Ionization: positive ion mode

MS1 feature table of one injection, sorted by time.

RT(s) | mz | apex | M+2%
962 | 284.910 | 2.1e1 | -
963 | 245.879 | 4.6e1 | -
963 | 102.093 | 2.7e1 | -
963 | 626.213 | 1.9e1 | -
963 | 684.208 | 1.4e1 | -
963 | 183.961 | 9.1e0 | -
963 | 208.169 | 6.1e0 | -
963 | 137.965 | 6.1e0 | -
964 | 112.016 | 5.2e1 | -
964 | 622.281 | 4.9e1 | -
964 | 141.001 | 1.6e1 | -
964 | 136.020 | 1.2e1 | -
965 | 183.139 | 5.1e1 | -
965 | 165.126 | 3.0e1 | -
965 | 339.341 | 2.1e1 | -
965 | 163.106 | 1.6e1 | -
965 | 758.235 | 1.2e1 | -
965 | 498.400 | 8.1e0 | -
966 | 198.148 | 2.8e1 | -
966 | 440.357 | 1.9e1 | -
966 | 153.129 | 8.7e0 | -
966 | 124.089 | 8.1e0 | -
966 | 454.378 | 8.1e0 | -
966 | 103.083 | 8.1e0 | -
966 | 928.223 | 6.1e0 | -
967 | 145.955 | 2.8e1 | -
967 | 236.166 | 1.7e1 | -
967 | 133.973 | 1.6e1 | -
968 | 117.964 | 1.5e1 | -
968 | 685.199 | 1.2e1 | -
968 | 151.096 | 4.1e0 | -
969 | 611.181 | 2.8e1 | -
969 | 171.150 | 1.9e1 | -
969 | 572.424 | 8.1e0 | -
969 | 615.476 | 5.4e0 | -
969 | 100.931 | 5.1e0 | -
969 | 112.112 | 4.1e0 | -
970 | 282.277 | 3.3e1 | -
970 | 485.386 | 7.1e0 | -
970 | 421.348 | 6.1e0 | -
970 | 459.350 | 5.1e0 | -
970 | 378.344 | 4.1e0 | -
971 | 279.159 | 8.0e0 | -
971 | 190.965 | 3.5e0 | -
972 | 146.981 | 4.1e1 | -
972 | 282.220 | 1.4e1 | -
972 | 377.325 | 1.2e1 | -
972 | 100.432 | 3.0e0 | -
973 | 319.294 | 4.8e1 | -
973 | 247.874 | 1.0e1 | -
973 | 445.318 | 4.1e0 | -
974 | 175.145 | 8.1e0 | -
974 | 406.914 | 5.1e0 | -
974 | 337.175 | 3.0e0 | -
975 | 284.909 | 1.6e1 | -
975 | 624.204 | 4.1e0 | -
975 | 102.006 | 4.1e0 | -
975 | 177.059 | 3.0e0 | -
976 | 100.075 | 7.2e0 | -
976 | 100.954 | 7.2e0 | -
976 | 121.970 | 3.0e0 | -
977 | 171.150 | 1.6e1 | -
977 | 187.127 | 1.2e1 | -
977 | 758.223 | 9.1e0 | -
977 | 613.173 | 6.1e0 | -
978 | 396.334 | 1.1e1 | -
978 | 424.352 | 7.1e0 | -
978 | 113.106 | 7.1e0 | -
978 | 451.780 | 5.8e0 | -
979 | 117.961 | 1.3e1 | -
979 | 142.991 | 9.1e0 | -
979 | 242.281 | 6.1e0 | -
979 | 108.080 | 3.0e0 | -
980 | 147.934 | 5.3e1 | -
980 | 101.009 | 1.5e1 | -
980 | 512.412 | 8.1e0 | -
980 | 171.095 | 7.1e0 | -
980 | 120.059 | 7.1e0 | -
980 | 102.013 | 6.6e0 | -
980 | 444.333 | 5.1e0 | -
980 | 487.356 | 4.1e0 | -
981 | 143.100 | 2.0e0 | -
982 | 245.881 | 3.4e1 | -
982 | 391.290 | 2.0e1 | -
982 | 482.406 | 1.4e1 | -
982 | 282.225 | 8.7e0 | -
982 | 137.020 | 3.0e0 | -
984 | 149.932 | 4.2e1 | -
984 | 184.989 | 2.0e1 | -
985 | 241.880 | 7.1e0 | -
985 | 182.189 | 5.8e0 | -
985 | 471.802 | 3.0e0 | -
985 | 158.156 | 3.0e0 | -
985 | 285.289 | 2.0e0 | -
986 | 171.146 | 2.1e1 | -
986 | 100.068 | 5.1e0 | -
987 | 282.272 | 1.6e1 | -
987 | 236.168 | 1.4e1 | -
987 | 526.430 | 1.2e1 | -
987 | 136.023 | 9.1e0 | -
987 | 100.420 | 3.0e0 | -
987 | 125.973 | 2.0e0 | -
989 | 109.511 | 3.0e0 | -
990 | 113.071 | 3.0e0 | -
991 | 114.096 | 6.1e0 | -
992 | 106.904 | 1.9e1 | -
992 | 101.812 | 5.6e0 | -
992 | 114.091 | 3.0e0 | -
992 | 928.259 | 2.0e0 | -
993 | 245.879 | 2.6e1 | -
993 | 170.092 | 2.0e1 | -
993 | 184.986 | 1.7e1 | -
994 | 142.096 | 1.5e1 | -
994 | 124.086 | 9.1e0 | -
995 | 170.096 | 2.5e1 | -
995 | 133.972 | 7.7e0 | -
995 | 292.248 | 2.0e0 | -
996 | 101.009 | 1.0e1 | -
996 | 114.959 | 4.1e0 | -
997 | 146.982 | 4.2e1 | -
997 | 143.964 | 1.9e1 | -
997 | 145.956 | 1.1e1 | -
997 | 199.177 | 9.2e0 | -
997 | 240.267 | 5.1e0 | -
997 | 142.999 | 3.0e0 | -
998 | 105.955 | 3.7e1 | -
998 | 241.884 | 4.2e0 | -
998 | 109.511 | 3.0e0 | -
999 | 108.908 | 1.5e1 | -
999 | 188.973 | 5.1e0 | -
999 | 484.390 | 5.1e0 | -
1000 | 136.021 | 1.1e1 | -
1000 | 115.083 | 4.1e0 | -
1001 | 172.989 | 4.1e0 | -
1002 | 102.506 | 5.1e0 | -
1002 | 104.069 | 4.1e0 | -
1003 | 110.099 | 2.0e0 | -
1004 | 103.127 | 6.7e0 | -
1004 | 244.877 | 3.0e0 | -
1005 | 392.282 | 2.6e1 | -
1006 | 199.184 | 5.1e0 | -
1007 | 528.411 | 4.1e0 | -
1007 | 100.953 | 3.0e0 | -
1009 | 139.989 | 5.1e0 | -
1009 | 615.160 | 3.0e0 | -
1010 | 102.073 | 1.1e1 | -
1011 | 108.078 | 4.1e0 | -
1011 | 129.064 | 3.0e0 | -
1012 | 613.178 | 5.0e1 | -
1013 | 104.960 | 4.1e0 | -
1013 | 100.072 | 3.0e0 | -
1014 | 100.013 | 5.1e0 | -
1014 | 928.285 | 3.0e0 | -
1016 | 100.109 | 2.0e0 | -
1017 | 106.905 | 9.1e0 | -
1017 | 136.022 | 9.1e0 | -
1017 | 103.087 | 7.1e0 | -
1017 | 111.091 | 2.0e0 | -
1019 | 171.146 | 7.1e0 | -
1020 | 111.015 | 9.1e0 | -
1021 | 850.250 | 3.0e1 | -
1021 | 852.237 | 2.2e1 | -
1021 | 190.989 | 6.7e0 | -
1022 | 102.088 | 3.3e1 | -
1022 | 232.018 | 2.0e0 | -
1024 | 229.198 | 4.5e1 | -
1026 | 170.091 | 9.9e0 | -
1027 | 127.125 | 3.0e0 | -
1029 | 111.019 | 1.0e1 | -
1030 | 243.886 | 1.7e1 | -
1031 | 171.149 | 1.1e1 | -
1031 | 113.102 | 4.1e0 | -
1032 | 850.251 | 7.1e0 | -
1032 | 184.987 | 6.1e0 | -
1034 | 108.905 | 1.3e1 | -
1034 | 124.086 | 5.1e0 | -
1035 | 143.957 | 1.3e1 | -
1035 | 207.160 | 5.1e0 | -
1035 | 232.018 | 2.0e0 | -
1039 | 140.994 | 6.1e0 | -
1040 | 111.018 | 8.1e0 | -
1040 | 145.990 | 6.3e0 | -
1040 | 129.067 | 3.0e0 | -
1041 | 123.965 | 2.0e0 | -
1042 | 102.089 | 2.7e1 | -
1042 | 190.989 | 9.1e0 | -
1045 | 103.090 | 6.1e0 | -
1046 | 236.964 | 1.5e1 | -
1046 | 141.001 | 7.1e0 | -
1047 | 124.085 | 5.1e0 | -
1047 | 136.020 | 3.0e0 | -
1049 | 234.959 | 1.3e1 | -
1049 | 111.019 | 8.9e0 | -
1050 | 100.509 | 8.1e0 | -
1053 | 139.991 | 3.0e0 | -
1053 | 171.099 | 3.0e0 | -
1054 | 108.907 | 1.2e1 | -
1054 | 142.097 | 7.1e0 | -
1054 | 228.192 | 6.1e0 | -
1054 | 232.020 | 5.1e0 | -
1055 | 105.956 | 3.5e1 | -
1055 | 100.505 | 3.0e0 | -
1055 | 137.105 | 3.0e0 | -
1056 | 146.981 | 4.8e1 | -
1056 | 182.189 | 8.1e0 | -
1057 | 112.111 | 5.1e0 | -
1059 | 357.259 | 2.9e1 | -
1059 | 429.318 | 8.1e0 | -
1061 | 236.969 | 1.4e1 | -
1061 | 533.371 | 8.1e0 | -
1061 | 122.052 | 4.1e0 | -
1061 | 187.129 | 3.0e0 | -
1062 | 487.356 | 1.3e1 | -
1063 | 488.781 | 6.1e0 | -
1063 | 791.261 | 4.1e0 | -
1064 | 234.961 | 2.1e1 | -
1064 | 530.846 | 1.4e1 | -
1064 | 790.247 | 1.0e1 | -
1064 | 498.413 | 6.1e0 | -
1065 | 226.951 | 4.5e1 | -
1065 | 430.907 | 2.6e1 | -
1065 | 171.146 | 8.1e0 | -
1065 | 120.056 | 8.1e0 | -
1066 | 322.299 | 9.1e0 | -
1066 | 349.189 | 4.1e0 | -
1067 | 149.932 | 2.2e1 | -
1067 | 366.318 | 1.9e1 | -
1069 | 627.658 | 5.5e1 | -
1070 | 558.701 | 5.5e1 | -
1070 | 105.956 | 5.4e1 | -
1070 | 243.885 | 5.1e1 | -
1071 | 126.967 | 5.2e1 | -
1072 | 124.959 | 5.8e1 | -
1072 | 673.616 | 1.8e1 | -
1072 | 392.278 | 1.3e1 | -
1074 | 213.887 | 2.9e1 | -
1074 | 142.994 | 2.9e1 | -
1075 | 597.632 | 3.9e1 | -
1075 | 361.801 | 2.9e1 | -
1075 | 110.017 | 2.7e1 | -
1076 | 318.789 | 4.4e1 | -
1076 | 413.789 | 3.0e1 | -
1077 | 149.954 | 5.5e1 | -
1077 | 131.974 | 5.1e1 | -
1077 | 599.631 | 3.2e1 | -
1077 | 185.926 | 3.0e1 | -
1077 | 420.780 | 2.9e1 | -
1077 | 127.457 | 2.6e1 | -
1077 | 391.272 | 2.0e1 | -
1077 | 208.418 | 1.9e1 | -
1077 | 457.715 | 1.7e1 | -
1077 | 398.766 | 1.7e1 | -
1078 | 136.461 | 5.5e1 | -
1078 | 416.785 | 4.1e1 | -
1078 | 217.861 | 3.7e1 | -
1078 | 278.890 | 3.1e1 | -
1078 | 593.647 | 2.4e1 | -
1078 | 487.719 | 2.3e1 | -
1078 | 488.706 | 2.2e1 | -
1078 | 102.951 | 2.0e1 | -
1079 | 365.784 | 4.0e1 | -
1079 | 712.532 | 3.5e1 | -
1079 | 519.683 | 3.3e1 | -
1079 | 495.693 | 2.6e1 | -
1079 | 601.615 | 2.2e1 | -
1079 | 756.534 | 1.8e1 | -
1079 | 757.533 | 1.6e1 | -
1079 | 825.443 | 1.5e1 | -
1080 | 409.769 | 3.3e1 | -
1080 | 636.595 | 3.1e1 | -
1080 | 710.537 | 2.3e1 | -
1080 | 236.936 | 2.1e1 | -
1080 | 719.527 | 2.1e1 | -
1080 | 740.507 | 1.7e1 | -
1080 | 505.684 | 1.7e1 | -
1081 | 482.698 | 5.4e1 | -
1081 | 478.694 | 5.0e1 | -
1081 | 479.683 | 4.7e1 | -
1081 | 509.699 | 3.8e1 | -
1081 | 201.009 | 3.5e1 | -
1081 | 743.523 | 2.7e1 | -
1081 | 706.540 | 2.3e1 | -
1081 | 522.667 | 2.3e1 | -
1081 | 827.451 | 2.1e1 | -
1081 | 596.607 | 2.0e1 | -
1081 | 707.522 | 1.9e1 | -
1081 | 689.556 | 1.7e1 | -
1082 | 255.855 | 4.3e1 | -
1082 | 519.671 | 3.2e1 | -
1082 | 481.695 | 3.1e1 | -
1082 | 708.555 | 2.9e1 | -
1082 | 594.605 | 2.2e1 | -
1082 | 187.920 | 2.2e1 | -
1082 | 288.821 | 2.1e1 | -
1082 | 852.425 | 1.6e1 | -
1083 | 253.854 | 4.6e1 | -
1083 | 401.741 | 3.2e1 | -
1083 | 176.973 | 2.1e1 | -
1083 | 780.472 | 2.1e1 | -
1083 | 702.548 | 1.9e1 | -
1083 | 667.569 | 1.8e1 | -
1083 | 703.519 | 1.4e1 | -
1085 | 447.766 | 3.6e1 | -
1085 | 521.677 | 3.3e1 | -
1085 | 811.461 | 2.0e1 | -
1085 | 643.578 | 1.9e1 | -
1085 | 684.563 | 1.8e1 | -
1085 | 592.662 | 1.7e1 | -
1085 | 291.809 | 1.2e1 | -
1086 | 440.761 | 2.2e1 | -
1086 | 542.648 | 1.8e1 | -
1086 | 667.569 | 1.8e1 | -
1086 | 849.441 | 1.3e1 | -
1086 | 538.635 | 1.2e1 | -
1087 | 441.765 | 4.3e1 | -
1087 | 442.765 | 3.9e1 | -
1087 | 445.759 | 3.7e1 | -
1087 | 405.745 | 3.7e1 | -
1087 | 669.587 | 2.1e1 | -
1087 | 741.519 | 1.7e1 | -
1088 | 384.830 | 2.2e1 | -
1088 | 549.653 | 2.0e1 | -
1088 | 673.558 | 1.5e1 | -
1089 | 410.779 | 3.7e1 | -
1089 | 666.566 | 2.4e1 | -
1089 | 511.669 | 1.2e1 | -
1089 | 793.474 | 1.1e1 | -
1090 | 399.748 | 2.7e1 | -
1090 | 386.837 | 2.3e1 | -
1090 | 265.861 | 1.7e1 | -
1090 | 736.531 | 1.1e1 | -
1091 | 380.834 | 3.0e1 | -
1092 | 223.993 | 1.1e1 | -
1093 | 489.756 | 1.7e1 | -
1093 | 195.912 | 1.5e1 | -
1093 | 241.885 | 1.1e1 | -
1094 | 388.843 | 2.1e1 | -
1094 | 385.843 | 1.9e1 | -
1095 | 448.754 | 2.7e1 | -
1095 | 135.946 | 1.2e1 | -
1096 | 383.841 | 3.0e1 | -
1097 | 522.674 | 1.9e1 | -
1097 | 201.005 | 1.4e1 | -
1097 | 293.824 | 1.0e1 | -
1098 | 382.839 | 4.2e1 | -
1098 | 272.863 | 2.1e1 | -
1098 | 401.750 | 2.1e1 | -
1098 | 156.969 | 1.9e1 | -
1099 | 257.853 | 4.7e1 | -
1099 | 450.760 | 2.0e1 | -
1099 | 691.552 | 1.1e1 | -
1099 | 153.962 | 9.1e0 | -
1099 | 208.940 | 6.1e0 | -
1100 | 381.843 | 2.5e1 | -
1100 | 188.970 | 1.3e1 | -
1100 | 511.691 | 1.3e1 | -
1100 | 344.891 | 1.1e1 | -
1101 | 446.752 | 2.2e1 | -
1101 | 378.837 | 1.9e1 | -
1101 | 183.970 | 9.5e0 | -
1102 | 300.861 | 4.1e1 | -
1102 | 103.965 | 1.2e1 | -
1102 | 700.540 | 6.1e0 | -
1103 | 385.843 | 3.0e1 | -
1103 | 485.751 | 1.2e1 | -
1103 | 518.676 | 8.1e0 | -
1104 | 495.715 | 2.2e1 | -
1104 | 403.747 | 1.9e1 | -
1104 | 343.813 | 1.5e1 | -
1105 | 303.867 | 4.3e1 | -
1105 | 163.941 | 1.7e1 | -
1105 | 201.009 | 1.5e1 | -
1105 | 343.893 | 1.2e1 | -
1105 | 600.645 | 7.9e0 | -
1105 | 582.639 | 7.1e0 | -
1106 | 386.843 | 2.2e1 | -
1106 | 241.881 | 9.1e0 | -
1107 | 299.858 | 1.8e1 | -
1108 | 255.857 | 1.4e1 | -
1109 | 182.966 | 4.1e1 | -
1109 | 258.873 | 3.3e1 | -
1109 | 155.972 | 1.2e1 | -
1110 | 411.750 | 1.2e1 | -
1110 | 135.943 | 9.8e0 | -
1110 | 554.655 | 7.1e0 | -
1111 | 405.737 | 1.9e1 | -
1111 | 100.960 | 1.7e1 | -
1111 | 487.729 | 1.3e1 | -
1111 | 282.057 | 8.1e0 | -
1112 | 187.966 | 1.9e1 | -
1112 | 281.049 | 1.9e1 | -
1112 | 157.966 | 5.1e0 | -
1113 | 491.734 | 1.4e1 | -
1113 | 250.855 | 1.1e1 | -
1113 | 661.589 | 1.0e1 | -
1114 | 381.837 | 2.2e1 | -
1114 | 124.958 | 1.9e1 | -
1114 | 493.750 | 1.3e1 | -
1114 | 340.816 | 1.3e1 | -
1114 | 308.889 | 1.2e1 | -
